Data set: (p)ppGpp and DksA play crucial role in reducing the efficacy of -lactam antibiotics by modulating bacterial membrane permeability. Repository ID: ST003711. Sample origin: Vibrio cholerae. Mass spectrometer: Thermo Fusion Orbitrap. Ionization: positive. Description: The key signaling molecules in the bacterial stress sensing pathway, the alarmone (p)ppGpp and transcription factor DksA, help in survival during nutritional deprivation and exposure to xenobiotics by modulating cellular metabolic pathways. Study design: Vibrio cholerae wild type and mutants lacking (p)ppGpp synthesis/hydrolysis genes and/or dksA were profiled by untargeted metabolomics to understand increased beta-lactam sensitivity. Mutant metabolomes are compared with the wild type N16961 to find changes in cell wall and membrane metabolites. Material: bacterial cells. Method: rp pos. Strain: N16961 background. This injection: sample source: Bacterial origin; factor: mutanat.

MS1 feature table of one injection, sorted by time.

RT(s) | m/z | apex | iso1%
676 | 681.4486 | 1.2e4 | 94
676 | 734.8558 | 1.1e4 | -
676 | 751.5384 | 1.0e4 | -
676 | 751.8526 | 8.7e3 | -
676 | 130.1591 | 7.8e3 | -
678 | 370.7577 | 4.3e4 | -
678 | 707.4904 | 4.0e4 | -
678 | 129.0303 | 3.9e4 | -
678 | 363.1965 | 3.7e4 | -
678 | 751.5178 | 2.7e4 | -
678 | 545.3661 | 2.6e4 | -
678 | 746.4969 | 2.2e4 | -
678 | 790.5890 | 1.6e4 | -
678 | 386.3993 | 1.6e4 | -
678 | 565.5664 | 1.5e4 | -
678 | 273.2213 | 1.4e4 | -
678 | 696.4712 | 1.4e4 | -
678 | 369.3516 | 1.1e4 | -
678 | 707.4652 | 1.1e4 | -
680 | 501.3398 | 4.2e4 | -
680 | 452.3581 | 3.9e4 | -
680 | 369.3362 | 3.9e4 | -
680 | 355.2817 | 3.8e4 | -
680 | 597.4570 | 3.1e4 | -
680 | 471.2994 | 3.1e4 | -
680 | 641.4838 | 2.2e4 | -
680 | 722.4861 | 2.0e4 | 84
680 | 695.4638 | 1.4e4 | -
680 | 944.1293 | 8.9e3 | -
682 | 179.0703 | 4.3e4 | -
682 | 408.3319 | 3.8e4 | -
682 | 350.3264 | 2.0e4 | -
682 | 299.2007 | 1.9e4 | -
682 | 311.2581 | 1.5e4 | -
682 | 364.7254 | 1.3e4 | -
682 | 333.3000 | 1.3e4 | -
682 | 424.4513 | 1.2e4 | -
683 | 378.3347 | 3.8e4 | -
683 | 623.6167 | 3.2e4 | -
683 | 508.5817 | 2.6e4 | 43
683 | 356.3159 | 2.4e4 | -
683 | 410.4720 | 1.5e4 | -
683 | 540.5348 | 1.5e4 | -
683 | 285.2213 | 1.3e4 | -
685 | 498.4881 | 2.8e4 | -
685 | 721.9814 | 1.4e4 | -
685 | 709.9818 | 1.3e4 | -
685 | 597.6015 | 9.9e3 | -
687 | 434.3243 | 1.6e4 | -
689 | 431.2091 | 4.2e4 | -
689 | 351.2166 | 3.6e4 | -
689 | 475.2820 | 2.5e4 | -
689 | 368.4250 | 2.2e4 | -
689 | 537.8785 | 1.9e4 | -
689 | 343.2278 | 1.1e4 | -
689 | 720.1811 | 8.8e3 | -
690 | 285.1912 | 1.0e4 | -
690 | 353.2300 | 8.8e3 | -
690 | 816.4467 | 8.3e3 | -
690 | 120.0198 | 8.2e3 | -
692 | 708.4720 | 2.6e4 | 96
692 | 531.4982 | 1.1e4 | -
694 | 728.0078 | 2.5e4 | -
694 | 711.4530 | 2.0e4 | -
694 | 721.4807 | 2.0e4 | -
694 | 738.0120 | 2.0e4 | -
694 | 721.6460 | 1.9e4 | -
694 | 743.9834 | 1.7e4 | -
694 | 120.9808 | 1.6e4 | -
694 | 800.4756 | 1.6e4 | -
694 | 379.7349 | 1.2e4 | -
694 | 812.5905 | 1.0e4 | -
694 | 392.2557 | 1.0e4 | -
694 | 154.9647 | 8.0e3 | -
694 | 141.9586 | 7.7e3 | -
694 | 136.9542 | 7.6e3 | -
696 | 765.5474 | 2.8e4 | -
696 | 275.2370 | 2.6e4 | -
696 | 742.5253 | 2.4e4 | -
696 | 485.8430 | 1.7e4 | 64
696 | 267.0327 | 1.3e4 | -
696 | 615.4961 | 1.1e4 | -
698 | 552.4138 | 4.3e4 | -
698 | 547.4585 | 3.4e4 | -
698 | 407.3329 | 1.3e4 | -
698 | 421.3288 | 1.2e4 | -
698 | 519.4399 | 8.1e3 | -
699 | 355.0363 | 3.9e4 | -
699 | 351.5095 | 3.8e4 | -
699 | 550.8633 | 2.2e4 | -
699 | 758.5697 | 1.6e4 | -
699 | 716.2834 | 1.3e4 | -
699 | 707.5427 | 1.1e4 | -
699 | 705.4899 | 1.0e4 | -
701 | 376.3419 | 3.9e4 | -
701 | 435.2050 | 3.7e4 | -
701 | 722.0312 | 3.4e4 | -
701 | 430.2013 | 3.2e4 | -
701 | 341.2685 | 3.1e4 | -
701 | 401.2479 | 2.9e4 | -
701 | 693.9996 | 2.8e4 | 81
701 | 590.5479 | 2.6e4 | -
701 | 418.3532 | 2.6e4 | -
701 | 719.4868 | 2.5e4 | -
701 | 443.1988 | 2.3e4 | -
701 | 458.2332 | 2.2e4 | -
701 | 761.4880 | 1.9e4 | -
701 | 674.4746 | 1.9e4 | -
701 | 382.3321 | 1.8e4 | -
701 | 747.5619 | 1.3e4 | -
703 | 419.2295 | 4.2e4 | -
703 | 441.2004 | 3.3e4 | -
703 | 723.5138 | 3.3e4 | -
703 | 421.2535 | 3.1e4 | -
703 | 411.2251 | 3.1e4 | -
703 | 466.3505 | 2.5e4 | -
703 | 429.2402 | 2.1e4 | -
703 | 917.1380 | 1.8e4 | -
703 | 559.5175 | 1.6e4 | -
703 | 552.5066 | 1.4e4 | -
703 | 399.3470 | 1.4e4 | -
703 | 645.4492 | 1.0e4 | -
703 | 499.2749 | 9.9e3 | -
705 | 535.3896 | 3.8e4 | 46
705 | 287.2369 | 2.6e4 | -
705 | 556.8927 | 2.1e4 | -
705 | 689.4373 | 9.7e3 | -
706 | 545.4019 | 4.1e4 | -
706 | 664.4921 | 3.9e4 | -
706 | 584.4732 | 3.4e4 | -
706 | 589.4287 | 3.0e4 | -
706 | 385.7245 | 3.0e4 | -
706 | 628.4996 | 2.5e4 | -
706 | 168.9804 | 2.1e4 | -
706 | 350.7149 | 1.3e4 | -
706 | 663.4537 | 1.2e4 | -
706 | 677.4811 | 1.1e4 | -
706 | 355.7341 | 8.1e3 | -
708 | 413.3238 | 4.3e4 | -
708 | 766.5355 | 4.1e4 | 39
708 | 800.4748 | 3.6e4 | 41
708 | 408.3684 | 2.8e4 | -
708 | 479.3942 | 2.4e4 | -
708 | 386.7325 | 2.4e4 | -
708 | 369.2976 | 2.4e4 | -
708 | 435.3680 | 2.4e4 | -
708 | 391.3417 | 2.3e4 | -
708 | 695.4859 | 2.2e4 | -
708 | 754.4788 | 2.1e4 | -
708 | 485.8429 | 2.0e4 | 68
708 | 744.4876 | 1.8e4 | -
708 | 678.4700 | 1.8e4 | -
708 | 751.4952 | 1.7e4 | 127
708 | 721.4814 | 1.6e4 | -
708 | 537.5356 | 1.5e4 | -
708 | 523.4205 | 1.5e4 | -
708 | 750.0124 | 1.4e4 | -
708 | 756.4945 | 1.4e4 | -
708 | 379.7348 | 1.4e4 | -
708 | 792.5750 | 1.3e4 | -
708 | 784.4968 | 1.3e4 | -
708 | 759.4480 | 1.2e4 | -
708 | 496.4441 | 1.2e4 | -
708 | 384.7463 | 1.1e4 | -
708 | 388.3420 | 9.5e3 | -
708 | 175.9852 | 8.7e3 | -
710 | 760.4860 | 3.0e4 | -
710 | 802.4909 | 2.2e4 | 51
710 | 787.4801 | 2.0e4 | 48
710 | 416.7454 | 1.6e4 | -
710 | 745.4998 | 1.5e4 | -
710 | 383.7652 | 1.4e4 | -
710 | 419.7147 | 1.4e4 | -
710 | 180.0512 | 1.3e4 | -
710 | 415.1827 | 1.0e4 | -
712 | 790.4461 | 2.2e4 | 56
712 | 762.5029 | 1.7e4 | 57
712 | 486.8509 | 1.4e4 | -
713 | 721.5021 | 2.2e4 | -
713 | 103.0066 | 1.3e4 | -
713 | 792.4615 | 1.2e4 | -
713 | 733.4324 | 9.4e3 | -
713 | 357.1471 | 9.1e3 | -
715 | 152.9693 | 2.1e4 | -
715 | 791.4813 | 1.4e4 | -
715 | 194.9999 | 1.3e4 | -
715 | 524.3710 | 1.2e4 | -
715 | 217.0384 | 9.0e3 | -
715 | 233.0769 | 8.5e3 | -
715 | 341.2665 | 6.3e3 | -
717 | 393.2976 | 3.6e4 | 26
717 | 158.0125 | 1.6e4 | -
717 | 180.9842 | 1.6e4 | -
717 | 478.3680 | 1.5e4 | -
717 | 143.9969 | 1.4e4 | -
717 | 219.0540 | 1.2e4 | -
717 | 121.0174 | 1.1e4 | -
717 | 121.9887 | 1.1e4 | -
717 | 313.1987 | 7.0e3 | -
719 | 441.2976 | 4.2e4 | -
719 | 172.9787 | 3.9e4 | -
719 | 88.9911 | 3.6e4 | -
719 | 70.9806 | 2.8e4 | -
719 | 177.0070 | 2.3e4 | -
719 | 482.3242 | 2.2e4 | -
719 | 452.2772 | 1.0e4 | -
719 | 197.1148 | 1.0e4 | -
719 | 237.1822 | 1.0e4 | -
719 | 317.1272 | 9.7e3 | -
719 | 257.1359 | 9.3e3 | -
719 | 302.1445 | 9.3e3 | -
719 | 325.1353 | 7.8e3 | -
719 | 394.3470 | 7.8e3 | -
719 | 173.0786 | 7.5e3 | -
719 | 185.0800 | 6.7e3 | -
721 | 142.9494 | 4.0e4 | 19
721 | 255.0588 | 3.6e4 | -
721 | 158.9630 | 3.0e4 | -
721 | 285.1911 | 2.4e4 | -
721 | 330.3367 | 2.1e4 | -
721 | 313.2140 | 2.0e4 | -
721 | 167.0227 | 1.8e4 | -
721 | 437.1936 | 1.5e4 | -
721 | 277.0959 | 1.4e4 | -
721 | 153.0051 | 1.3e4 | -
721 | 181.0020 | 1.1e4 | -
721 | 152.9472 | 8.1e3 | -
721 | 252.9611 | 7.6e3 | -
721 | 163.0278 | 7.5e3 | -
722 | 125.9863 | 3.8e4 | -
722 | 134.0355 | 3.5e4 | -
722 | 120.9788 | 3.5e4 | -
722 | 284.2277 | 3.5e4 | -
722 | 123.0034 | 3.1e4 | -
722 | 174.9756 | 2.3e4 | -
722 | 240.1651 | 1.9e4 | -
722 | 144.9809 | 1.9e4 | -
722 | 71.9520 | 1.7e4 | -
722 | 151.0452 | 1.7e4 | -
722 | 153.0071 | 1.6e4 | -
722 | 162.9588 | 1.5e4 | -
722 | 136.0044 | 1.5e4 | -
722 | 105.0398 | 1.5e4 | -
722 | 193.1199 | 1.3e4 | -
722 | 80.9480 | 1.3e4 | -
722 | 206.1023 | 1.3e4 | -
722 | 131.9614 | 1.1e4 | -
722 | 246.9439 | 1.0e4 | -
722 | 199.0941 | 1.0e4 | -
722 | 197.0177 | 9.8e3 | -
722 | 271.0327 | 9.0e3 | -
722 | 137.0296 | 8.6e3 | -
722 | 241.2049 | 8.5e3 | -
722 | 302.3054 | 6.6e3 | -
722 | 144.9921 | 6.3e3 | -
722 | 220.9348 | 6.2e3 | -
722 | 90.9768 | 5.9e3 | -
724 | 345.1949 | 1.6e4 | -
724 | 176.9744 | 1.6e4 | -
724 | 398.2416 | 1.5e4 | -
724 | 107.9669 | 1.2e4 | -
724 | 256.0792 | 1.2e4 | -
724 | 236.9150 | 9.3e3 | -
724 | 209.1536 | 8.8e3 | -
724 | 166.0023 | 7.1e3 | -
724 | 203.0591 | 7.1e3 | -
724 | 281.2475 | 6.6e3 | -
724 | 263.9340 | 5.9e3 | -
724 | 195.0992 | 5.8e3 | -
724 | 318.1590 | 5.6e3 | -
726 | 160.9600 | 1.9e4 | -
726 | 376.2596 | 1.8e4 | -
726 | 88.9527 | 1.1e4 | -
726 | 131.0016 | 8.0e3 | -
726 | 642.7435 | 7.8e3 | -
726 | 238.9456 | 6.3e3 | -
726 | 393.2861 | 6.1e3 | -
726 | 137.0767 | 5.8e3 | -
728 | 157.0836 | 3.3e4 | -
728 | 255.1721 | 2.6e4 | -
728 | 359.2105 | 2.4e4 | -
728 | 302.1720 | 2.3e4 | -
728 | 120.0198 | 1.8e4 | -
728 | 140.0319 | 1.6e4 | -
728 | 299.1983 | 1.5e4 | -
728 | 442.3010 | 1.3e4 | -
728 | 116.0166 | 6.0e3 | -
728 | 165.0889 | 5.4e3 | -
728 | 274.2741 | 4.1e3 | -
729 | 148.9758 | 4.3e4 | -
729 | 167.1066 | 1.4e4 | -
729 | 138.9894 | 1.4e4 | -
729 | 179.1043 | 6.2e3 | -
729 | 137.0008 | 5.8e3 | -
729 | 305.2517 | 4.1e3 | -
731 | 113.0190 | 1.6e4 | -
731 | 219.0275 | 1.2e4 | -
731 | 144.1020 | 7.6e3 | -
733 | 141.0910 | 1.5e4 | -
733 | 319.1418 | 7.6e3 | -
733 | 277.2138 | 5.2e3 | -
733 | 206.0668 | 4.8e3 | -
733 | 256.1755 | 4.7e3 | -
735 | 205.0119 | 1.6e4 | -
735 | 139.0546 | 1.3e4 | -
735 | 325.1776 | 1.0e4 | -
735 | 81.0171 | 8.5e3 | -
735 | 317.1151 | 6.1e3 | -
735 | 207.1357 | 5.3e3 | -
737 | 175.9884 | 7.7e3 | -
737 | 255.1357 | 7.1e3 | -
737 | 181.0495 | 5.1e3 | -
737 | 457.2715 | 4.9e3 | -
740 | 192.0084 | 7.0e3 | -
740 | 151.9746 | 6.0e3 | -
740 | 121.9887 | 5.5e3 | -
740 | 195.1016 | 5.4e3 | -
740 | 208.1777 | 4.8e3 | -
740 | 105.0033 | 4.7e3 | -
740 | 372.1062 | 4.7e3 | -
740 | 310.3108 | 3.9e3 | -
742 | 168.0080 | 1.0e4 | -
742 | 185.0808 | 5.7e3 | -
742 | 118.0499 | 5.6e3 | -
742 | 126.0550 | 4.4e3 | -
742 | 270.2510 | 4.2e3 | -
744 | 241.2049 | 7.6e3 | -
744 | 305.1904 | 7.4e3 | -
744 | 129.0530 | 6.0e3 | -
744 | 267.2319 | 5.8e3 | -
744 | 117.1023 | 5.3e3 | -
744 | 314.2771 | 5.1e3 | -
744 | 136.0757 | 5.0e3 | -
744 | 203.1431 | 4.7e3 | -
745 | 100.0758 | 8.5e3 | -
745 | 234.9462 | 7.9e3 | -
745 | 250.2013 | 5.0e3 | -
745 | 306.2428 | 4.4e3 | -
745 | 247.1121 | 4.2e3 | -
747 | 148.9758 | 3.5e4 | -
747 | 159.9823 | 1.0e4 | -
747 | 123.0918 | 3.9e3 | -
749 | 135.0233 | 3.0e4 | -
749 | 136.9896 | 2.0e4 | -
751 | 167.1066 | 1.4e4 | -
751 | 207.1591 | 6.1e3 | -
751 | 133.9597 | 5.5e3 | -
751 | 224.9563 | 5.3e3 | -
751 | 231.0112 | 4.7e3 | -
751 | 235.1905 | 4.7e3 | -
751 | 175.1099 | 3.9e3 | -
753 | 149.9974 | 1.6e4 | -
753 | 213.0006 | 1.2e4 | -
753 | 164.9774 | 5.7e3 | -
753 | 223.0966 | 5.6e3 | -
753 | 237.1461 | 4.6e3 | -
753 | 327.0082 | 4.4e3 | -
754 | 477.1464 | 2.7e4 | -
754 | 217.0319 | 9.9e3 | -
754 | 98.0602 | 4.4e3 | -
754 | 179.1067 | 4.4e3 | -
756 | 172.9788 | 7.1e3 | -
756 | 242.2196 | 5.8e3 | -
758 | 107.0285 | 8.5e3 | -
758 | 284.9286 | 8.4e3 | -
758 | 151.0752 | 6.3e3 | -
758 | 136.1050 | 6.0e3 | -
758 | 81.0530 | 5.6e3 | -
758 | 164.1363 | 4.4e3 | -
758 | 119.0704 | 4.0e3 | -
758 | 171.0631 | 3.8e3 | -
760 | 128.1071 | 5.5e3 | -
760 | 186.1570 | 4.0e3 | -
761 | 141.0659 | 5.0e3 | -
761 | 267.1953 | 3.8e3 | -
763 | 479.1434 | 6.9e3 | -
763 | 158.0029 | 5.1e3 | -
763 | 193.1223 | 4.4e3 | -
763 | 226.0975 | 3.8e3 | -
763 | 143.9591 | 3.4e3 | -
765 | 141.0911 | 1.6e4 | -
765 | 138.9895 | 4.7e3 | -
765 | 138.0545 | 4.3e3 | -
765 | 252.1887 | 4.1e3 | -
765 | 113.0710 | 4.0e3 | -
767 | 163.0754 | 3.8e3 | -
768 | 167.1066 | 1.7e4 | -
768 | 165.0910 | 1.5e4 | -
768 | 115.0386 | 6.0e3 | -
768 | 334.1439 | 5.2e3 | -
768 | 118.0945 | 4.7e3 | -
768 | 274.9388 | 4.2e3 | -
770 | 469.0991 | 4.7e3 | -
770 | 195.1016 | 4.3e3 | -
770 | 194.1468 | 4.2e3 | -
772 | 129.0543 | 6.2e3 | -
772 | 104.0707 | 5.9e3 | -
772 | 231.0112 | 5.1e3 | -
772 | 117.1024 | 5.1e3 | -
772 | 112.0758 | 4.9e3 | -
